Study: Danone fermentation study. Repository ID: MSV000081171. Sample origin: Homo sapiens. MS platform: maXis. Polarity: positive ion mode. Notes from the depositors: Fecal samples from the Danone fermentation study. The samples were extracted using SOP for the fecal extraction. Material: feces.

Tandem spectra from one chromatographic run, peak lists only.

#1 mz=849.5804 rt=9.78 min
|Peak m/z|RelativeIntensity (%)|
|-----|-----|
|90.976|6|
|226.950|17|
|662.486|4|
|798.058|4|
|807.976|4|
|814.548|5|
|815.548|4|
|826.555|6|
|826.953|4|
|827.070|9|
|827.581|6|
|828.078|7|
|847.601|9|
|849.583|100|

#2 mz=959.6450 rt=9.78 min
|Peak m/z|RelativeIntensity (%)|
|-----|-----|
|226.950|11|
|331.233|5|
|505.330|6|
|563.378|6|
|679.457|6|
|737.513|5|
|795.546|6|
|796.549|5|
|913.641|5|
|936.643|17|
|937.143|11|
|937.644|8|
|957.662|10|
|959.644|100|

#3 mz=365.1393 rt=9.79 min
|Peak m/z|RelativeIntensity (%)|
|-----|-----|
|90.977|14|
|92.978|1|
|108.988|1|
|158.964|10|
|184.888|1|
|226.952|15|
|227.957|2|
|228.952|1|
|243.100|2|
|305.030|1|
|342.893|1|
|354.268|1|
|363.242|1|
|365.137|100|

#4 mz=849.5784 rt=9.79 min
|Peak m/z|RelativeIntensity (%)|
|-----|-----|
|157.125|6|
|158.964|6|
|226.950|17|
|552.844|4|
|798.969|4|
|814.540|4|
|815.036|7|
|826.582|13|
|827.096|4|
|845.597|8|
|846.916|7|
|847.249|5|
|847.604|9|
|849.575|100|

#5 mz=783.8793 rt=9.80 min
|Peak m/z|RelativeIntensity (%)|
|-----|-----|
|177.012|3|
|216.925|3|
|226.950|10|
|233.172|4|
|613.366|3|
|648.115|5|
|764.525|3|
|778.530|3|
|778.756|3|
|780.500|4|
|781.524|5|
|781.630|4|
|781.760|4|
|783.876|100|

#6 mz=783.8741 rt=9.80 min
|Peak m/z|RelativeIntensity (%)|
|-----|-----|
|87.047|2|
|117.093|2|
|226.948|8|
|362.927|3|
|438.283|2|
|447.904|2|
|515.896|2|
|763.501|5|
|780.163|2|
|781.187|2|
|781.524|4|
|781.871|6|
|782.225|7|
|783.872|100|

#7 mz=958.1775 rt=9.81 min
|Peak m/z|RelativeIntensity (%)|
|-----|-----|
|186.126|30|
|226.950|88|
|430.913|22|
|564.380|21|
|621.416|28|
|679.459|28|
|737.500|32|
|853.591|23|
|914.648|21|
|936.637|75|
|937.145|100|
|937.634|37|
|938.140|42|
|958.177|64|

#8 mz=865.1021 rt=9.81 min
|Peak m/z|RelativeIntensity (%)|
|-----|-----|
|158.963|25|
|163.001|12|
|226.953|53|
|252.875|11|
|362.924|11|
|624.847|10|
|841.595|21|
|841.919|15|
|860.899|11|
|861.252|32|
|861.931|18|
|862.685|10|
|863.109|10|
|865.097|100|

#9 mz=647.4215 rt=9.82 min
|Peak m/z|RelativeIntensity (%)|
|-----|-----|
|81.031|6|
|244.165|6|
|247.833|6|
|267.177|11|
|273.188|6|
|302.205|5|
|337.105|22|
|409.266|9|
|447.290|11|
|467.810|6|
|505.331|6|
|563.380|6|
|621.416|10|
|647.428|100|

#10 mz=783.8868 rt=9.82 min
|Peak m/z|RelativeIntensity (%)|
|-----|-----|
|124.085|43|
|158.962|38|
|226.951|100|
|243.941|39|
|362.927|40|
|474.329|42|
|648.450|39|
|762.507|45|
|764.509|39|
|775.068|34|
|781.503|35|
|781.547|35|
|781.895|43|
|782.218|77|

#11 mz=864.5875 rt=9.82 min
|Peak m/z|RelativeIntensity (%)|
|-----|-----|
|158.964|13|
|226.951|43|
|648.443|10|
|841.585|29|
|841.919|29|
|842.248|16|
|860.595|32|
|860.903|15|
|860.927|16|
|861.251|24|
|861.589|17|
|862.125|11|
|862.257|18|
|864.591|100|

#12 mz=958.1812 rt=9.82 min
|Peak m/z|RelativeIntensity (%)|
|-----|-----|
|87.044|24|
|158.965|24|
|175.135|24|
|226.951|44|
|362.923|22|
|563.371|28|
|621.416|25|
|737.498|25|
|853.584|25|
|936.624|78|
|937.134|100|
|937.639|67|
|938.150|35|
|958.183|92|

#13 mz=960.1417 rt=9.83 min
|Peak m/z|RelativeIntensity (%)|
|-----|-----|
|87.045|2|
|226.950|4|
|389.256|2|
|505.335|2|
|621.429|1|
|737.505|2|
|936.649|5|
|937.142|10|
|937.648|6|
|957.163|6|
|957.659|7|
|958.179|9|
|958.353|3|
|960.142|100|

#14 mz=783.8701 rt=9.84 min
|Peak m/z|RelativeIntensity (%)|
|-----|-----|
|158.962|2|
|226.949|12|
|379.925|3|
|525.357|2|
|647.036|2|
|648.439|3|
|737.506|2|
|776.889|2|
|779.465|2|
|779.508|5|
|781.895|2|
|782.011|3|
|782.222|7|
|783.872|100|

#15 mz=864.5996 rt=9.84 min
|Peak m/z|RelativeIntensity (%)|
|-----|-----|
|158.965|14|
|218.918|8|
|226.950|49|
|430.910|9|
|841.586|21|
|841.913|8|
|860.265|17|
|860.586|18|
|860.916|34|
|861.251|28|
|861.566|19|
|861.939|14|
|862.564|9|
|864.597|100|

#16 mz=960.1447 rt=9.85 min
|Peak m/z|RelativeIntensity (%)|
|-----|-----|
|87.043|2|
|226.953|5|
|430.902|2|
|907.609|1|
|936.641|5|
|937.137|7|
|937.640|4|
|938.151|2|
|938.633|2|
|957.158|5|
|957.663|7|
|958.177|12|
|958.341|2|
|960.143|100|

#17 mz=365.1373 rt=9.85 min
|Peak m/z|RelativeIntensity (%)|
|-----|-----|
|90.977|18|
|91.979|1|
|103.999|1|
|129.983|1|
|146.981|1|
|158.964|10|
|159.968|1|
|226.917|2|
|226.951|13|
|227.948|1|
|296.945|1|
|298.975|1|
|363.242|4|
|365.136|100|

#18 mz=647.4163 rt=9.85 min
|Peak m/z|RelativeIntensity (%)|
|-----|-----|
|99.080|15|
|117.092|19|
|215.147|19|
|226.954|22|
|247.834|17|
|273.188|15|
|313.202|14|
|337.104|100|
|371.241|19|
|409.261|14|
|447.301|20|
|467.807|13|
|563.379|15|
|590.383|15|

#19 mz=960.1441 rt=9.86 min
|Peak m/z|RelativeIntensity (%)|
|-----|-----|
|87.045|3|
|117.093|1|
|226.953|5|
|563.381|2|
|930.617|2|
|931.127|1|
|936.639|6|
|937.143|6|
|937.646|4|
|938.147|2|
|957.163|6|
|957.667|7|
|958.176|10|
|960.145|100|

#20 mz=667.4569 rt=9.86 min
|Peak m/z|RelativeIntensity (%)|
|-----|-----|
|90.976|9|
|158.963|11|
|226.951|33|
|362.926|15|
|363.919|3|
|430.916|13|
|626.015|3|
|648.105|39|
|648.448|15|
|648.783|13|
|648.837|4|
|649.110|5|
|664.461|5|
|667.459|100|

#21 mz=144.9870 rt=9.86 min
|Peak m/z|RelativeIntensity (%)|
|-----|-----|
|103.955|2|
|121.966|100|
|122.971|1|
|123.965|3|
|131.962|10|

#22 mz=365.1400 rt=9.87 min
|Peak m/z|RelativeIntensity (%)|
|-----|-----|
|90.977|19|
|91.102|1|
|141.102|1|
|158.964|14|
|184.884|1|
|226.952|6|
|227.951|1|
|243.104|1|
|248.193|1|
|265.087|1|
|359.261|1|
|363.240|2|
|363.284|1|
|365.137|100|

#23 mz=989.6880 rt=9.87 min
|Peak m/z|RelativeIntensity (%)|
|-----|-----|
|158.978|10|
|216.924|8|
|226.953|24|
|430.919|9|
|719.868|9|
|936.632|9|
|959.156|10|
|959.635|28|
|960.142|33|
|960.659|27|
|961.171|12|
|961.227|11|
|961.673|15|
|989.694|100|

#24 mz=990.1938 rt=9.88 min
|Peak m/z|RelativeIntensity (%)|
|-----|-----|
|200.952|7|
|226.951|22|
|362.920|10|
|936.635|8|
|959.644|33|
|960.142|26|
|960.652|44|
|961.182|25|
|961.666|24|
|962.175|9|
|987.177|7|
|987.209|7|
|988.675|65|
|990.191|100|

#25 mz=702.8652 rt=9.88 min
|Peak m/z|RelativeIntensity (%)|
|-----|-----|
|158.963|23|
|226.952|100|
|294.941|12|
|362.925|25|
|365.133|17|
|430.909|34|
|467.321|10|
|498.906|18|
|648.446|12|
|648.763|11|
|698.950|12|
|699.462|17|
|699.990|10|
|700.469|10|

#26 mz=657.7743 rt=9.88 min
|Peak m/z|RelativeIntensity (%)|
|-----|-----|
|90.977|22|
|117.091|22|
|132.995|23|
|136.066|16|
|226.952|47|
|273.180|18|
|337.107|15|
|352.899|24|
|389.286|15|
|447.289|14|
|649.409|16|
|655.445|22|
|656.119|17|
|657.779|100|

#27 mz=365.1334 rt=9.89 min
|Peak m/z|RelativeIntensity (%)|
|-----|-----|
|90.977|12|
|158.965|12|
|163.072|1|
|226.910|1|
|226.951|14|
|227.088|1|
|227.956|1|
|243.101|2|
|247.786|1|
|298.987|1|
|362.243|1|
|363.166|2|
|363.249|2|
|365.136|100|

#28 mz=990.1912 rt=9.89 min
|Peak m/z|RelativeIntensity (%)|
|-----|-----|
|158.964|7|
|226.951|23|
|285.830|4|
|362.921|4|
|430.925|4|
|937.141|4|
|959.650|11|
|960.139|11|
|960.666|21|
|961.175|12|
|987.708|5|
|988.608|6|
|988.690|32|
|990.188|100|

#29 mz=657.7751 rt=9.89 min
|Peak m/z|RelativeIntensity (%)|
|-----|-----|
|158.964|27|
|159.146|10|
|216.923|18|
|226.950|30|
|228.825|10|
|247.161|9|
|247.837|12|
|294.945|9|
|352.894|10|
|392.889|13|
|488.875|11|
|643.451|11|
|654.424|12|
|657.771|100|

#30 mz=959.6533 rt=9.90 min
|Peak m/z|RelativeIntensity (%)|
|-----|-----|
|87.045|5|
|216.926|3|
|226.954|7|
|621.414|2|
|914.130|2|
|936.638|12|
|937.146|8|
|937.649|5|
|938.127|3|
|938.638|2|
|957.151|4|
|957.671|6|
|958.004|3|
|959.642|100|

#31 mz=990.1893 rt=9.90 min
|Peak m/z|RelativeIntensity (%)|
|-----|-----|
|158.967|3|
|226.949|13|
|682.804|3|
|903.108|3|
|959.639|16|
|960.143|15|
|960.664|13|
|961.155|6|
|961.675|6|
|966.169|3|
|987.213|9|
|987.696|5|
|988.677|22|
|990.187|100|

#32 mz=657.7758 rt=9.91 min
|Peak m/z|RelativeIntensity (%)|
|-----|-----|
|81.032|15|
|90.977|28|
|216.922|25|
|226.953|60|
|247.830|26|
|252.880|19|
|320.870|23|
|321.853|14|
|408.269|15|
|467.306|21|
|610.406|17|
|654.451|22|
|656.102|16|
|657.777|100|

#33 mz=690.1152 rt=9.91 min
|Peak m/z|RelativeIntensity (%)|
|-----|-----|
|158.965|14|
|216.916|14|
|226.952|59|
|666.780|16|
|667.122|13|
|667.455|62|
|667.792|100|
|668.127|63|
|668.463|26|
|668.795|11|
|686.436|30|
|686.796|17|
|687.450|12|
|687.545|12|

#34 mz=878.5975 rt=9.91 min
|Peak m/z|RelativeIntensity (%)|
|-----|-----|
|158.963|35|
|162.996|26|
|200.950|23|
|226.953|89|
|243.936|18|
|430.917|19|
|442.276|18|
|843.552|25|
|844.039|21|
|875.117|19|
|875.738|26|
|876.615|18|
|876.667|21|
|878.596|100|

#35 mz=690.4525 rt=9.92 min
|Peak m/z|RelativeIntensity (%)|
|-----|-----|
|158.962|9|
|216.923|9|
|226.948|32|
|352.897|18|
|420.878|9|
|661.918|9|
|666.782|15|
|667.128|9|
|667.456|91|
|667.790|100|
|668.126|75|
|668.446|23|
|686.445|15|
|687.475|31|

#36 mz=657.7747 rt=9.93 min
|Peak m/z|RelativeIntensity (%)|
|-----|-----|
|90.980|12|
|186.126|11|
|216.920|8|
|226.952|34|
|352.895|13|
|362.924|9|
|409.267|9|
|438.282|13|
|438.314|18|
|654.428|15|
|655.537|11|
|655.604|11|
|655.942|10|
|657.781|100|

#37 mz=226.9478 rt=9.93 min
|Peak m/z|RelativeIntensity (%)|
|-----|-----|
|90.977|100|
|91.975|1|
|108.987|3|
|132.006|1|
|158.964|34|
|161.966|1|
|167.180|1|
|176.975|1|
|207.184|1|

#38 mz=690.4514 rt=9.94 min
|Peak m/z|RelativeIntensity (%)|
|-----|-----|
|216.922|11|
|226.955|8|
|420.886|8|
|666.791|6|
|667.104|21|
|667.451|74|
|667.791|100|
|668.128|55|
|668.464|19|
|668.787|18|
|669.127|6|
|687.116|6|
|687.465|19|
|688.710|5|

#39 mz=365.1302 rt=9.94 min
|Peak m/z|RelativeIntensity (%)|
|-----|-----|
|90.977|20|
|158.964|12|
|159.963|1|
|160.969|1|
|184.890|1|
|226.950|17|
|228.957|2|
|243.101|1|
|265.082|1|
|303.340|1|
|311.303|1|
|361.124|1|
|363.250|2|
|365.135|100|

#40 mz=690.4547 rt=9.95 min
|Peak m/z|RelativeIntensity (%)|
|-----|-----|
|90.978|7|
|184.888|6|
|226.951|16|
|666.776|11|
|667.455|75|
|667.791|100|
|668.078|11|
|668.129|63|
|668.458|30|
|668.778|12|
|668.815|8|
|686.803|12|
|687.110|7|
|690.455|6|

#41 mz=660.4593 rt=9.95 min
|Peak m/z|RelativeIntensity (%)|
|-----|-----|
|81.032|15|
|117.090|19|
|226.949|24|
|247.826|16|
|267.181|14|
|409.278|16|
|438.290|13|
|467.810|21|
|563.369|14|
|657.436|100|
|657.770|61|
|658.109|80|
|658.447|28|
|658.780|21|

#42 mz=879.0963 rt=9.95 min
|Peak m/z|RelativeIntensity (%)|
|-----|-----|
|90.976|14|
|200.948|8|
|226.957|24|
|565.415|7|
|827.579|7|
|845.071|10|
|855.589|10|
|856.106|11|
|856.613|7|
|857.091|9|
|860.917|9|
|876.117|16|
|876.595|8|
|879.101|100|

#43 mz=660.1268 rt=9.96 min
|Peak m/z|RelativeIntensity (%)|
|-----|-----|
|81.031|20|
|117.092|24|
|186.123|20|
|226.947|16|
|233.176|15|
|247.830|21|
|267.174|15|
|351.225|14|
|409.776|16|
|438.292|18|
|657.438|62|
|657.773|100|
|658.113|46|
|658.440|34|

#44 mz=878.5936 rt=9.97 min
|Peak m/z|RelativeIntensity (%)|
|-----|-----|
|158.963|7|
|217.109|5|
|226.950|18|
|841.063|5|
|855.581|5|
|855.608|5|
|856.580|5|
|870.384|5|
|874.072|4|
|874.595|5|
|875.548|4|
|875.610|5|
|876.141|7|
|878.596|100|

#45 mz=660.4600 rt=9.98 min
|Peak m/z|RelativeIntensity (%)|
|-----|-----|
|117.094|30|
|226.950|50|
|247.831|50|
|267.180|38|
|380.244|30|
|409.264|24|
|409.766|24|
|438.291|22|
|447.292|35|
|505.339|32|
|657.445|59|
|657.770|100|
|658.110|68|
|658.437|25|

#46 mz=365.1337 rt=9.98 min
|Peak m/z|RelativeIntensity (%)|
|-----|-----|
|90.977|12|
|104.032|1|
|123.952|1|
|158.962|14|
|160.968|1|
|162.999|2|
|176.983|1|
|226.951|14|
|227.957|3|
|363.177|2|
|363.212|1|
|363.245|4|
|363.308|1|
|365.135|100|

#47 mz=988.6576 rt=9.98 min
|Peak m/z|RelativeIntensity (%)|
|-----|-----|
|226.951|13|
|447.295|4|
|503.319|4|
|563.375|3|
|621.427|4|
|667.444|4|
|737.505|7|
|937.127|4|
|965.648|4|
|966.169|7|
|966.659|6|
|986.181|5|
|986.686|6|
|988.662|100|

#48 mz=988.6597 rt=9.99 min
|Peak m/z|RelativeIntensity (%)|
|-----|-----|
|197.114|4|
|226.949|9|
|447.905|5|
|505.341|3|
|563.361|3|
|621.412|4|
|737.500|4|
|937.138|4|
|965.663|5|
|966.168|10|
|966.660|4|
|986.192|3|
|986.676|13|
|988.659|100|

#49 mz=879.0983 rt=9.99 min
|Peak m/z|RelativeIntensity (%)|
|-----|-----|
|158.963|11|
|226.951|31|
|430.913|11|
|565.384|7|
|844.063|13|
|855.596|10|
|856.083|12|
|860.244|7|
|860.362|8|
|875.943|10|
|876.112|9|
|876.744|7|
|877.114|8|
|879.100|100|

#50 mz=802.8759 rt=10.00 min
|Peak m/z|RelativeIntensity (%)|
|-----|-----|
|87.044|11|
|158.962|27|
|226.950|94|
|243.942|10|
|362.930|18|
|430.915|17|
|434.943|9|
|498.883|12|
|767.529|12|
|783.544|38|
|783.870|27|
|784.210|20|
|800.873|12|
|802.872|100|

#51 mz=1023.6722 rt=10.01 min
|Peak m/z|RelativeIntensity (%)|
|-----|-----|
|158.966|7|
|226.951|38|
|362.909|7|
|365.136|11|
|988.659|49|
|989.163|38|
|989.683|97|
|990.188|100|
|990.629|11|
|990.693|43|
|991.193|27|
|991.700|11|
|1019.207|9|
|1023.676|14|

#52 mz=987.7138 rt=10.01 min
|Peak m/z|RelativeIntensity (%)|
|-----|-----|
|117.089|27|
|158.961|30|
|226.953|76|
|371.233|26|
|795.545|33|
|911.635|41|
|943.154|26|
|965.656|86|
|966.161|100|
|966.654|40|
|966.703|30|
|967.167|34|
|986.184|78|
|987.724|56|

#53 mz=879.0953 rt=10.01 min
|Peak m/z|RelativeIntensity (%)|
|-----|-----|
|158.963|17|
|226.952|33|
|667.780|9|
|783.903|7|
|844.062|9|
|844.590|9|
|855.596|13|
|856.103|8|
|856.590|8|
|861.615|8|
|876.113|24|
|876.622|17|
|877.120|8|
|879.096|100|

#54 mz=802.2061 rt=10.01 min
|Peak m/z|RelativeIntensity (%)|
|-----|-----|
|158.962|19|
|226.950|100|
|294.942|12|
|362.924|17|
|430.913|39|
|498.896|12|
|566.894|15|
|667.455|8|
|737.496|8|
|783.875|19|
|784.543|8|
|799.531|9|
|799.591|8|
|802.199|62|

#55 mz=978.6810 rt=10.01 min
|Peak m/z|RelativeIntensity (%)|
|-----|-----|
|87.043|24|
|158.961|21|
|226.952|100|
|294.942|25|
|430.915|28|
|505.359|18|
|702.862|25|
|795.549|21|
|838.834|17|
|853.588|23|
|974.659|37|
|975.165|44|
|975.669|38|
|976.665|23|

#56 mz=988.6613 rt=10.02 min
|Peak m/z|RelativeIntensity (%)|
|-----|-----|
|87.046|5|
|158.966|3|
|226.951|5|
|362.930|4|
|679.467|3|
|737.501|3|
|853.593|4|
|965.657|9|
|966.162|7|
|966.652|4|
|967.173|5|
|986.182|6|
|986.680|11|
|988.663|100|

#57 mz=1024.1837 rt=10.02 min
|Peak m/z|RelativeIntensity (%)|
|-----|-----|
|158.965|8|
|226.953|21|
|365.140|8|
|447.907|4|
|932.018|4|
|965.656|7|
|988.667|35|
|989.164|43|
|989.680|100|
|990.186|71|
|990.690|58|
|991.190|19|
|1022.655|8|
|1024.174|5|

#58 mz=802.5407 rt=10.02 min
|Peak m/z|RelativeIntensity (%)|
|-----|-----|
|158.965|27|
|226.951|100|
|362.928|24|
|430.912|46|
|480.305|9|
|498.909|12|
|667.469|16|
|783.535|11|
|783.879|15|
|784.191|11|
|800.542|14|
|800.867|9|
|800.905|9|
|802.539|96|

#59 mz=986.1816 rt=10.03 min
|Peak m/z|RelativeIntensity (%)|
|-----|-----|
|87.044|57|
|99.080|18|
|226.953|76|
|447.285|17|
|447.902|16|
|621.425|19|
|737.497|19|
|795.547|29|
|965.666|100|
|966.164|94|
|966.673|31|
|967.153|18|
|983.704|17|
|984.230|28|

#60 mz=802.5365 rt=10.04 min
|Peak m/z|RelativeIntensity (%)|
|-----|-----|
|87.044|9|
|158.963|36|
|226.951|100|
|362.924|14|
|430.914|31|
|498.896|24|
|777.599|9|
|783.551|26|
|783.866|12|
|784.205|25|
|799.508|15|
|800.528|11|
|800.891|17|
|802.543|75|

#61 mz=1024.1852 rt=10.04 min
|Peak m/z|RelativeIntensity (%)|
|-----|-----|
|158.960|6|
|184.885|6|
|226.952|25|
|362.927|8|
|365.134|6|
|988.666|48|
|989.164|45|
|989.684|100|
|990.080|6|
|990.187|68|
|990.687|55|
|991.204|17|
|992.183|6|
|1024.185|11|

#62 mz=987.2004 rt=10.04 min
|Peak m/z|RelativeIntensity (%)|
|-----|-----|
|87.045|29|
|158.965|39|
|226.954|100|
|447.287|31|
|505.332|57|
|679.461|36|
|737.503|36|
|795.515|36|
|795.560|28|
|943.673|28|
|965.661|88|
|966.165|72|
|966.663|36|
|987.210|52|

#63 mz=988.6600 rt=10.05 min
|Peak m/z|RelativeIntensity (%)|
|-----|-----|
|87.044|2|
|213.110|2|
|226.952|3|
|331.213|2|
|362.929|2|
|447.288|2|
|647.409|2|
|737.499|3|
|965.669|4|
|966.160|10|
|966.667|3|
|986.169|4|
|986.684|10|
|988.664|100|

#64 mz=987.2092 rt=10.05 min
|Peak m/z|RelativeIntensity (%)|
|-----|-----|
|87.045|26|
|90.977|29|
|226.950|100|
|389.260|24|
|563.376|34|
|621.422|43|
|737.511|43|
|795.548|34|
|921.630|23|
|965.662|50|
|966.164|80|
|966.647|29|
|967.159|41|
|987.212|74|

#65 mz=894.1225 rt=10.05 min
|Peak m/z|RelativeIntensity (%)|
|-----|-----|
|90.976|10|
|216.923|13|
|226.948|59|
|362.928|19|
|476.346|10|
|692.833|11|
|760.820|11|
|842.268|13|
|846.064|10|
|864.961|10|
|890.946|10|
|891.644|18|
|891.703|13|
|894.122|100|

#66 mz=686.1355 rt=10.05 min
|Peak m/z|RelativeIntensity (%)|
|-----|-----|
|90.976|9|
|226.955|10|
|469.306|5|
|666.800|7|
|667.101|7|
|667.459|93|
|667.791|100|
|667.980|8|
|668.130|64|
|668.463|12|
|668.791|12|
|670.497|5|
|683.436|7|
|686.126|27|

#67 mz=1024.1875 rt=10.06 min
|Peak m/z|RelativeIntensity (%)|
|-----|-----|
|216.923|8|
|226.952|29|
|243.945|8|
|362.931|8|
|365.139|8|
|430.910|7|
|988.665|45|
|989.168|39|
|989.684|100|
|990.188|78|
|990.687|44|
|991.190|20|
|991.696|12|
|1024.192|8|

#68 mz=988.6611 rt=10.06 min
|Peak m/z|RelativeIntensity (%)|
|-----|-----|
|87.043|3|
|226.953|8|
|447.294|2|
|679.464|2|
|737.504|3|
|853.584|3|
|901.595|2|
|937.130|2|
|965.661|7|
|966.158|11|
|966.659|6|
|986.189|8|
|986.688|7|
|988.662|100|

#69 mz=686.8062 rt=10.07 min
|Peak m/z|RelativeIntensity (%)|
|-----|-----|
|150.127|4|
|226.949|5|
|352.895|4|
|666.603|5|
|666.770|6|
|667.106|10|
|667.244|6|
|667.453|88|
|667.792|100|
|668.126|51|
|668.463|16|
|684.455|7|
|684.558|5|
|686.807|31|

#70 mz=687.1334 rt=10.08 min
|Peak m/z|RelativeIntensity (%)|
|-----|-----|
|226.952|7|
|666.774|9|
|667.112|12|
|667.368|5|
|667.454|95|
|667.648|10|
|667.788|100|
|668.027|5|
|668.125|52|
|668.453|25|
|668.781|9|
|683.950|5|
|685.435|43|
|687.138|37|

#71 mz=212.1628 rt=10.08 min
|Peak m/z|RelativeIntensity (%)|
|-----|-----|
|84.083|4|
|85.103|2|
|130.085|100|
|131.069|3|
|212.163|51|

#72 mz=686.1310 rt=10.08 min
|Peak m/z|RelativeIntensity (%)|
|-----|-----|
|175.138|5|
|226.953|7|
|362.920|5|
|379.915|8|
|431.924|5|
|666.774|8|
|667.455|96|
|667.790|100|
|668.120|40|
|668.456|9|
|668.792|7|
|683.122|6|
|684.451|7|
|686.131|39|

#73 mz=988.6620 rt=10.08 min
|Peak m/z|RelativeIntensity (%)|
|-----|-----|
|226.951|8|
|362.925|5|
|430.913|5|
|564.381|4|
|621.415|5|
|795.537|3|
|938.633|3|
|965.678|5|
|966.161|15|
|966.673|6|
|967.177|3|
|986.183|4|
|986.682|7|
|988.663|100|

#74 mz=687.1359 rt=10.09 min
|Peak m/z|RelativeIntensity (%)|
|-----|-----|
|158.963|8|
|216.922|5|
|226.950|8|
|362.924|5|
|666.773|11|
|667.105|4|
|667.455|84|
|667.733|7|
|667.789|100|
|668.125|45|
|668.452|23|
|685.150|6|
|685.435|55|
|687.135|70|

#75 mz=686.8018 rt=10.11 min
|Peak m/z|RelativeIntensity (%)|
|-----|-----|
|90.977|4|
|158.961|4|
|226.952|9|
|228.951|4|
|233.178|4|
|643.453|4|
|667.459|53|
|667.795|57|
|668.125|26|
|668.467|17|
|668.821|6|
|683.492|4|
|684.973|4|
|686.801|100|

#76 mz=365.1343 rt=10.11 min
|Peak m/z|RelativeIntensity (%)|
|-----|-----|
|90.977|16|
|158.940|1|
|158.965|8|
|161.018|1|
|162.998|2|
|226.951|15|
|228.953|1|
|282.225|1|
|297.192|1|
|298.967|1|
|363.177|1|
|363.208|1|
|363.247|3|
|365.137|100|

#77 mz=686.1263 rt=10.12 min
|Peak m/z|RelativeIntensity (%)|
|-----|-----|
|90.979|9|
|186.128|7|
|226.949|14|
|243.943|8|
|667.124|8|
|667.172|8|
|667.457|81|
|667.789|63|
|668.122|24|
|668.414|8|
|668.453|9|
|669.251|7|
|684.452|10|
|686.128|100|

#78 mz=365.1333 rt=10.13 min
|Peak m/z|RelativeIntensity (%)|
|-----|-----|
|80.946|1|
|90.976|12|
|146.072|1|
|155.111|1|
|158.964|12|
|161.018|1|
|162.996|1|
|226.878|1|
|226.949|13|
|239.116|1|
|243.096|2|
|294.941|1|
|363.234|2|
|365.135|100|

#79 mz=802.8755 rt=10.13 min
|Peak m/z|RelativeIntensity (%)|
|-----|-----|
|90.976|11|
|158.965|11|
|226.951|71|
|257.912|8|
|294.937|7|
|362.936|12|
|430.914|26|
|498.900|18|
|751.200|6|
|771.003|8|
|783.553|14|
|800.941|7|
|801.219|9|
|802.881|100|

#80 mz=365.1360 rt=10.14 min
|Peak m/z|RelativeIntensity (%)|
|-----|-----|
|90.977|10|
|92.968|1|
|113.054|1|
|158.937|1|
|158.963|11|
|159.966|2|
|226.954|14|
|243.098|1|
|252.871|1|
|266.764|1|
|278.237|1|
|300.141|1|
|363.240|2|
|365.137|100|

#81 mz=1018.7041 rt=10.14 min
|Peak m/z|RelativeIntensity (%)|
|-----|-----|
|158.965|6|
|200.946|6|
|226.952|26|
|298.975|7|
|337.093|7|
|362.931|6|
|988.664|14|
|989.162|12|
|989.688|23|
|990.192|7|
|990.671|11|
|1015.707|6|
|1017.050|6|
|1018.707|100|

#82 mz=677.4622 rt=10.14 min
|Peak m/z|RelativeIntensity (%)|
|-----|-----|
|115.073|7|
|158.962|7|
|186.121|8|
|226.950|18|
|270.980|7|
|294.935|7|
|337.106|32|
|365.135|100|
|366.136|13|
|430.913|6|
|447.299|7|
|675.442|19|
|675.950|30|
|677.465|49|

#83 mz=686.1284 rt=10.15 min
|Peak m/z|RelativeIntensity (%)|
|-----|-----|
|117.089|5|
|226.951|13|
|253.132|5|
|306.204|6|
|506.340|5|
|603.408|5|
|619.394|6|
|667.456|31|
|667.783|12|
|668.113|5|
|670.958|5|
|683.447|9|
|684.467|5|
|686.129|100|

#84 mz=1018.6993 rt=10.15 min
|Peak m/z|RelativeIntensity (%)|
|-----|-----|
|90.979|4|
|158.966|8|
|226.950|15|
|422.897|3|
|437.868|3|
|642.117|3|
|960.211|3|
|988.665|4|
|989.685|11|
|990.187|7|
|995.193|6|
|1015.698|4|
|1017.182|4|
|1018.706|100|

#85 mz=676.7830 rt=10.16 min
|Peak m/z|RelativeIntensity (%)|
|-----|-----|
|90.977|12|
|158.961|9|
|216.923|9|
|226.946|9|
|313.198|8|
|337.104|51|
|338.106|10|
|365.133|100|
|366.138|12|
|496.336|17|
|631.403|16|
|642.426|8|
|654.420|14|
|676.788|96|

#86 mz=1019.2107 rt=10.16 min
|Peak m/z|RelativeIntensity (%)|
|-----|-----|
|226.953|10|
|988.671|5|
|989.160|3|
|989.678|4|
|990.198|8|
|994.702|3|
|995.164|4|
|1015.209|3|
|1015.700|5|
|1016.744|5|
|1017.241|4|
|1017.598|3|
|1017.691|49|
|1019.213|100|

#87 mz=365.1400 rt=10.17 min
|Peak m/z|RelativeIntensity (%)|
|-----|-----|
|90.977|28|
|108.991|1|
|158.964|25|
|162.998|2|
|178.088|1|
|184.896|1|
|201.842|1|
|226.951|24|
|227.956|2|
|243.094|1|
|298.024|1|
|362.252|1|
|363.239|3|
|365.137|100|

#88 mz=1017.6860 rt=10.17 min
|Peak m/z|RelativeIntensity (%)|
|-----|-----|
|87.044|7|
|90.978|7|
|226.954|23|
|420.891|5|
|430.935|9|
|988.667|5|
|989.141|5|
|989.198|6|
|990.185|6|
|995.173|13|
|1015.219|8|
|1015.716|11|
|1016.032|8|
|1017.685|100|

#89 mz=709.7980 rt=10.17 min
|Peak m/z|RelativeIntensity (%)|
|-----|-----|
|200.955|16|
|226.951|15|
|336.727|11|
|362.929|12|
|365.137|51|
|366.140|16|
|686.127|30|
|686.454|42|
|686.799|100|
|687.134|82|
|687.472|87|
|687.813|33|
|706.139|14|
|706.479|15|

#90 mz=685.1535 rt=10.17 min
|Peak m/z|RelativeIntensity (%)|
|-----|-----|
|175.132|41|
|226.954|100|
|247.835|41|
|367.144|46|
|389.279|50|
|427.981|42|
|487.334|52|
|564.366|54|
|621.419|45|
|667.452|91|
|679.464|42|
|681.240|46|
|682.209|49|
|685.150|71|

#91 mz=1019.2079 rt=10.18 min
|Peak m/z|RelativeIntensity (%)|
|-----|-----|
|226.952|9|
|362.926|4|
|988.657|3|
|989.179|3|
|989.675|4|
|990.177|3|
|990.688|3|
|995.674|6|
|996.192|3|
|1015.207|6|
|1015.712|6|
|1016.232|5|
|1017.687|66|
|1019.205|100|
